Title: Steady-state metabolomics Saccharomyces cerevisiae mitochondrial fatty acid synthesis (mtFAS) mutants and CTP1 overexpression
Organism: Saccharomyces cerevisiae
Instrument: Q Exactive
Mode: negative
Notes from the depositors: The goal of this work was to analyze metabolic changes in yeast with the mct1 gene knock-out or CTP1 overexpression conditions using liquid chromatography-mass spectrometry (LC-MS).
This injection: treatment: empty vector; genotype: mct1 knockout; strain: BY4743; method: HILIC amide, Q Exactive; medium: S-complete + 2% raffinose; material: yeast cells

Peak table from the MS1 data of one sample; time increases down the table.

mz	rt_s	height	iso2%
109.773	754	2.7e6	-
401.129	755	7.0e6	-
73.029	755	5.9e6	-
190.973	755	4.3e6	-
181.060	755	2.4e6	-
496.179	755	2.0e6	-
722.184	755	1.9e6	-
363.091	755	1.8e6	-
269.088	755	1.6e6	-
825.165	755	1.6e6	-
705.207	755	1.0e7	-
461.068	755	1.0e7	-
439.111	755	1.0e7	-
379.082	755	9.8e6	-
125.025	755	8.9e6	-
819.157	755	6.5e6	-
149.046	755	6.5e6	-
95.014	755	3.4e6	-
154.975	755	2.2e6	-
107.035	755	1.9e6	-
623.120	755	1.5e6	-
429.125	755	1.4e6	-
305.088	755	7.7e6	-
311.098	755	6.4e6	-
343.113	755	4.4e6	-
477.042	755	3.5e6	-
138.980	755	2.3e6	-
87.045	755	1.5e6	-
166.975	755	1.0e7	-
721.181	755	6.5e6	-
168.991	755	5.4e6	-
423.111	755	2.7e6	-
99.009	755	1.5e6	-
87.009	756	7.4e6	-
261.026	756	2.6e6	-
171.028	756	2.6e6	-
144.039	756	2.5e6	-
289.054	756	2.2e6	-
409.096	756	1.3e6	-
371.036	756	1.3e6	-
303.069	756	5.8e6	-
223.001	756	1.8e6	-
721.097	756	1.4e6	-
111.009	756	3.3e6	-
314.989	756	3.1e6	-
664.161	757	4.8e6	-
241.012	757	1.8e6	-
287.077	757	4.1e6	-
277.033	757	2.1e6	-
482.102	757	1.5e6	-
117.020	757	3.1e6	-
441.034	758	2.7e6	-
527.102	758	2.1e6	-
323.048	758	1.6e6	-
243.062	758	1.6e6	-
111.009	758	3.7e6	-
73.030	758	2.2e6	-
179.063	758	1.9e6	-
258.117	759	1.3e6	-
663.105	759	1.3e6	-
257.114	760	1.0e7	-
469.167	760	6.4e6	-
452.140	760	1.6e6	-
330.879	760	1.4e6	-
371.538	760	1.7e6	-
482.010	760	1.6e6	-
590.111	760	1.5e6	-
455.152	760	4.4e6	-
662.102	760	4.1e6	-
297.107	760	2.3e6	-
246.146	760	1.6e6	-
439.110	760	1.6e6	-
568.118	760	1.4e6	-
196.895	761	6.4e6	-
128.040	761	2.6e6	-
178.884	762	7.9e6	-
114.056	762	1.4e6	-
133.015	762	7.4e6	-
205.035	763	6.4e6	-
128.040	763	2.5e6	-
358.948	763	1.6e6	-
141.017	763	6.3e6	-
463.978	764	2.3e6	-
319.043	764	1.4e6	-
412.146	764	4.0e6	-
448.004	764	3.5e6	-
88.041	764	2.3e6	-
545.982	764	1.9e6	-
127.002	764	1.4e6	-
604.070	765	7.6e6	-
258.038	765	1.3e6	-
422.087	766	2.2e6	-
217.003	766	1.9e6	-
498.941	766	1.4e6	-
131.035	766	1.4e6	-
514.915	766	1.7e6	-
476.958	766	1.3e6	-
394.955	766	5.6e6	-
356.999	766	4.2e6	-
541.034	766	3.2e6	-
356.990	766	3.0e6	-
138.980	766	3.0e6	-
557.008	766	2.3e6	12
281.004	766	1.5e6	-
378.981	767	1.0e7	-
160.962	767	2.7e6	-
220.983	767	1.9e6	-
199.001	767	7.7e6	-
173.009	768	9.2e6	-
129.020	768	5.6e6	-
484.048	768	3.4e6	-
223.001	768	1.6e6	-
87.009	768	7.1e6	-
500.022	768	2.4e6	-
208.535	768	2.7e6	-
168.999	768	1.4e6	-
87.009	768	6.4e6	-
382.100	768	3.5e6	-
883.150	768	1.5e6	-
721.098	769	5.9e6	-
737.071	769	3.6e6	15
428.140	769	3.0e6	-
120.013	769	2.8e6	-
147.030	769	1.5e6	-
482.614	769	1.0e7	-
623.121	769	8.5e6	8
645.185	769	5.4e6	-
535.084	769	4.8e6	-
639.095	769	4.1e6	-
699.115	769	2.4e6	-
683.141	769	2.0e6	-
388.065	769	1.5e6	-
661.159	769	4.8e6	-
571.148	769	4.0e6	-
289.115	769	3.7e6	-
271.105	769	2.0e6	-
669.127	769	1.6e6	-
765.197	770	5.3e6	-
647.144	770	2.4e6	-
785.174	770	1.7e6	-
119.034	770	1.6e6	-
525.143	770	3.2e6	-
845.278	770	3.0e6	-
587.124	770	2.6e6	-
734.698	770	2.4e6	-
631.171	770	2.6e6	-
84.802	770	2.3e6	-
483.617	770	1.4e6	-
239.016	771	5.9e6	-
779.186	771	1.5e6	-
503.193	771	8.7e6	-
119.035	771	1.7e6	-
957.247	771	1.4e6	-
275.017	771	8.3e6	-
689.155	771	3.3e6	-
743.186	772	4.4e6	-
567.161	772	5.3e6	-
113.025	772	4.8e6	-
622.219	772	1.4e6	-
591.178	772	6.3e6	-
504.135	772	4.6e6	-
633.208	772	4.1e6	-
650.215	772	2.8e6	-
497.102	772	2.0e6	-
111.927	772	2.5e6	-
608.204	772	1.7e6	-
604.147	773	7.5e6	-
368.059	773	5.6e6	-
125.792	773	5.4e6	-
744.190	773	1.6e6	-
658.231	773	3.1e6	-
502.788	773	2.4e6	-
89.023	773	2.0e6	-
732.196	773	1.3e6	-
101.026	773	3.8e6	-
593.157	773	2.5e6	-
503.537	773	2.3e6	-
621.187	773	2.3e6	-
605.194	774	6.2e6	-
647.204	774	2.5e6	-
398.131	774	2.5e6	-
191.027	774	1.7e6	-
649.182	774	2.3e6	-
111.929	774	5.5e6	-
504.127	774	4.9e6	-
636.198	774	3.8e6	-
552.175	774	3.0e6	-
503.546	774	2.5e6	-
71.014	774	2.5e6	-
555.125	774	2.2e6	-
592.208	774	1.9e6	-
1011.341	774	1.4e6	-
502.779	774	2.3e6	-
602.192	775	1.8e6	-
606.197	775	1.7e6	-
554.122	775	6.4e6	-
542.140	775	4.1e6	-
504.204	775	3.9e6	-
613.141	775	3.5e6	-
566.191	775	3.1e6	-
